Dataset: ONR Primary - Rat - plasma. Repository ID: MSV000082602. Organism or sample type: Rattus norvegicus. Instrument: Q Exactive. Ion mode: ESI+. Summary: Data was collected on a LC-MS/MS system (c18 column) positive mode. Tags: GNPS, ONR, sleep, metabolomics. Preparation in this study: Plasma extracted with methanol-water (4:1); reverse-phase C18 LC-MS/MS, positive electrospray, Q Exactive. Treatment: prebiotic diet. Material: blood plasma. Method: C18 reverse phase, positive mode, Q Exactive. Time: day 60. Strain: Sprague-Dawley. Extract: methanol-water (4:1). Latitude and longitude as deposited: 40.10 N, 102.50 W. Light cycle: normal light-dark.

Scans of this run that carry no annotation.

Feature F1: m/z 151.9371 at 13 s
```
68.982,5
82.014,8
86.993,15
100.024,65
101.025,16
102.022,5
105.003,43
106.004,9
110.009,9
118.035,27
119.036,4
123.014,10
128.019,100
129.020,26
130.017,9
146.030,17
147.031,5
```

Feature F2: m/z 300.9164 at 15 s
```
74.097,6
80.948,21
96.922,42
112.896,19
114.893,9
120.003,8
125.021,29
140.068,100
164.029,26
164.920,13
184.094,49
```

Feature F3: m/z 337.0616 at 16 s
```
62.982,4
72.081,1
80.948,8
82.945,2
96.922,1
98.919,1
104.992,1
125.021,1
132.003,19
134.019,1
138.053,7
140.068,15
146.019,5
160.035,5
162.050,2
164.030,5
175.045,9
176.041,1
178.009,5
182.042,2
184.095,1
189.061,2
191.076,1
203.077,15
204.024,28
217.056,7
221.053,2
221.087,6
233.051,6
235.066,2
247.066,7
261.046,3
265.066,2
279.056,17
293.071,1
337.062,100
```

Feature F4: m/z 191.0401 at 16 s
```
62.982,6
134.019,1
173.030,24
174.014,1
191.040,100
```

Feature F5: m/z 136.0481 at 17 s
```
56.965,1
62.982,1
91.054,16
92.058,1
117.990,3
118.065,1
118.920,1
119.049,8
121.088,2
131.019,1
136.048,100
```

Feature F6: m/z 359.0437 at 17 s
```
62.982,8
80.948,2
96.922,2
132.003,10
134.019,4
138.052,4
146.019,4
160.035,3
175.046,2
189.061,3
191.040,2
199.990,18
204.024,13
226.006,3
243.033,2
255.032,9
257.048,7
269.048,54
270.052,2
271.064,2
283.027,2
287.058,15
301.038,12
315.053,4
359.044,100
```

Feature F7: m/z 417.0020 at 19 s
```
80.948,9
135.002,3
180.904,6
199.991,28
255.033,10
269.049,3
323.021,3
337.036,3
359.044,9
381.026,100
```

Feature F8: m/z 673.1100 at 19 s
```
199.990,9
204.024,10
279.057,7
315.079,58
337.061,100
381.026,31
```

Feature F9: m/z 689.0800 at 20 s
```
315.079,100
316.083,3
353.035,19
396.994,12
```

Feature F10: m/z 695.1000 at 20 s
```
50.068,5
204.025,14
269.049,29
298.774,6
305.256,6
337.062,65
359.043,100
403.008,26
```

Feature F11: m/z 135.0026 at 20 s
```
63.007,3
89.022,4
91.054,100
92.059,4
118.065,4
119.049,57
```

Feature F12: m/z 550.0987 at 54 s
```
112.099,6
146.060,18
159.092,3
188.071,100
189.074,4
205.097,34
302.019,9
346.011,6
```

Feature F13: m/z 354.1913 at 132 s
```
77.491,5
92.734,6
102.685,6
190.123,87
208.134,12
317.641,7
354.190,100
```

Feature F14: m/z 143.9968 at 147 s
```
83.930,5
84.960,100
97.008,21
102.948,7
102.970,26
119.951,4
120.024,50
120.981,9
121.966,5
122.019,65
```

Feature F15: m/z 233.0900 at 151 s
```
60.045,11
120.044,12
146.060,100
174.055,76
209.945,4
```

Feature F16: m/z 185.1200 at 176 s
```
84.960,100
102.970,15
119.896,7
121.936,7
125.988,7
143.996,10
162.008,28
```

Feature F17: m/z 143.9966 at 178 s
```
78.997,4
84.960,100
97.008,23
102.970,23
119.951,3
120.024,50
120.981,14
121.966,10
122.019,96
```

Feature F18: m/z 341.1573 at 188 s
```
56.894,2
81.868,2
91.909,2
293.247,3
341.157,100
```

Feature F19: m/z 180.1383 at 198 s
```
56.965,68
72.937,5
90.948,3
97.991,32
109.052,4
113.963,5
116.002,34
116.972,53
131.974,4
134.012,37
138.958,4
139.988,20
148.962,5
155.975,24
156.969,22
180.138,100
```

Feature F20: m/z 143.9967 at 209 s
```
84.960,87
97.008,21
102.970,22
120.024,58
120.981,11
121.966,15
122.019,100
```

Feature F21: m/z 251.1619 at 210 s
```
89.060,7
150.106,6
150.120,6
201.024,6
251.161,100
```

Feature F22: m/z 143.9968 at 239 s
```
60.958,5
79.018,6
84.960,77
97.008,20
102.970,18
120.023,47
120.965,5
120.981,7
121.966,22
122.019,100
```

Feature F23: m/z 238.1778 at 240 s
```
69.045,13
139.936,6
207.080,6
238.178,100
```

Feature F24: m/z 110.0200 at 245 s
```
67.055,11
72.937,4
77.999,8
81.070,4
87.004,100
96.009,22
```

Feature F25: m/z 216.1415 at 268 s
```
85.977,4
92.052,8
133.927,30
151.938,82
164.085,7
166.959,4
169.948,5
176.147,18
216.141,100
```

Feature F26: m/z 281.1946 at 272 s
```
69.036,4
72.920,6
83.022,12
134.907,5
221.163,13
281.195,100
```

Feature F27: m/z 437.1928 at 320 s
```
50.985,2
57.990,2
83.967,3
88.918,2
111.044,3
111.917,2
176.164,3
234.770,3
259.917,3
263.948,12
393.690,3
437.193,100
```

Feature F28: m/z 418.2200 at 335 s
```
119.085,100
120.089,70
121.092,17
```

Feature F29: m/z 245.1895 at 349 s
```
57.070,8
70.064,6
91.054,9
105.070,14
117.070,8
131.086,17
147.117,10
161.132,12
201.166,8
203.904,9
245.190,100
```

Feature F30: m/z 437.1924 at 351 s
```
70.883,7
140.038,13
251.949,8
259.918,28
263.948,25
287.948,8
296.152,7
331.941,9
349.948,13
414.169,8
437.193,100
```

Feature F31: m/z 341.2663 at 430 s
```
54.067,7
93.036,14
147.903,7
153.862,7
249.265,7
258.252,8
295.890,11
332.410,7
341.266,100
```

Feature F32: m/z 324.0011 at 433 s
```
107.058,8
112.929,9
158.959,9
196.999,13
198.954,29
212.969,22
232.093,6
238.002,6
239.010,12
251.981,8
264.988,100
281.988,8
282.998,11
291.196,7
324.002,12
```

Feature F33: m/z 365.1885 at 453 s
```
72.937,6
90.948,4
279.104,15
281.120,29
283.135,12
297.114,5
299.130,21
301.146,100
302.149,8
319.156,85
320.161,8
324.161,5
337.167,8
342.173,3
```

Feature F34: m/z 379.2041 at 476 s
```
217.747,4
293.120,22
295.136,34
297.149,6
298.153,4
313.145,24
313.177,4
315.127,6
315.161,100
316.166,6
333.172,55
338.173,5
```

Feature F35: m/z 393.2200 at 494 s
```
72.937,5
307.136,23
309.151,29
311.166,17
325.144,9
327.161,18
329.177,100
330.180,10
347.188,49
348.192,6
```

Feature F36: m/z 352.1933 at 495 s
```
72.937,11
90.948,12
305.117,4
307.135,38
309.151,46
310.153,5
311.168,16
325.145,5
327.161,30
329.177,100
330.180,12
347.188,52
```

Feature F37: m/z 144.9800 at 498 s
```
62.929,20
103.956,11
121.966,100
144.982,3
```

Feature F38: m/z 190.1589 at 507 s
```
81.057,3
149.023,31
190.159,100
```

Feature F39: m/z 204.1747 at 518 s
```
72.937,8
112.967,3
113.964,100
131.974,50
154.990,9
204.175,34
```

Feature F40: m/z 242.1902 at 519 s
```
55.918,4
60.055,4
242.191,100
```
